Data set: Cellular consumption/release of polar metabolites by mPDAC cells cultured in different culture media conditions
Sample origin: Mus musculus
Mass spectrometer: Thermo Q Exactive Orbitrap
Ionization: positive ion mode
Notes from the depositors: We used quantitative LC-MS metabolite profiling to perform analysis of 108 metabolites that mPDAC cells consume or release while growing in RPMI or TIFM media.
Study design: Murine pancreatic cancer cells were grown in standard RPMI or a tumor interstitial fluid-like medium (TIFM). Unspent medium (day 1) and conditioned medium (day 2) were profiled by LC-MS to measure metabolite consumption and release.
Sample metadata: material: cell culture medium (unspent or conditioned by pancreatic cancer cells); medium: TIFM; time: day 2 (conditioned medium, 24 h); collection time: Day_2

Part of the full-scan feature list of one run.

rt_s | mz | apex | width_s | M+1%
112 | 224.275 | 3.5e5 | 9 | -
112 | 192.272 | 3.3e5 | 24 | -
112 | 271.361 | 3.2e5 | 19 | -
112 | 89.217 | 2.6e5 | 19 | -
112 | 608.131 | 2.5e5 | 7 | -
113 | 793.662 | 9.6e5 | 10 | -
113 | 832.242 | 8.9e5 | 14 | 74
113 | 674.684 | 8.9e5 | 16 | -
113 | 91.521 | 8.8e5 | 16 | -
113 | 782.570 | 8.6e5 | 14 | 58
113 | 758.222 | 7.7e5 | 8 | 77
113 | 854.740 | 7.6e5 | 19 | -
113 | 388.343 | 7.0e5 | 14 | -
113 | 91.745 | 6.9e5 | 16 | -
113 | 838.630 | 6.4e5 | 17 | 54
113 | 553.822 | 6.4e5 | 5 | -
113 | 351.331 | 6.2e5 | 21 | -
113 | 810.560 | 5.7e5 | 12 | -
113 | 752.635 | 5.6e5 | 12 | -
113 | 350.414 | 5.3e5 | 8 | -
113 | 769.704 | 5.0e5 | 25 | -
113 | 184.731 | 4.7e5 | 15 | -
113 | 294.448 | 4.6e5 | 14 | -
113 | 835.605 | 4.6e5 | 9 | -
113 | 656.583 | 4.4e5 | 14 | -
113 | 751.623 | 4.2e5 | 11 | -
113 | 758.570 | 4.2e5 | 12 | -
113 | 91.297 | 4.2e5 | 16 | -
113 | 173.133 | 4.0e5 | 14 | -
113 | 92.482 | 3.8e5 | 12 | -
113 | 92.079 | 3.7e5 | 29 | -
113 | 162.562 | 3.7e5 | 20 | -
113 | 469.808 | 3.7e5 | 12 | -
113 | 441.789 | 3.7e5 | 9 | -
113 | 92.304 | 3.6e5 | 20 | -
113 | 109.809 | 3.6e5 | 21 | -
113 | 486.421 | 3.5e5 | 8 | -
113 | 644.646 | 3.5e5 | 16 | -
113 | 256.785 | 3.3e5 | 11 | -
113 | 119.329 | 3.2e5 | 20 | -
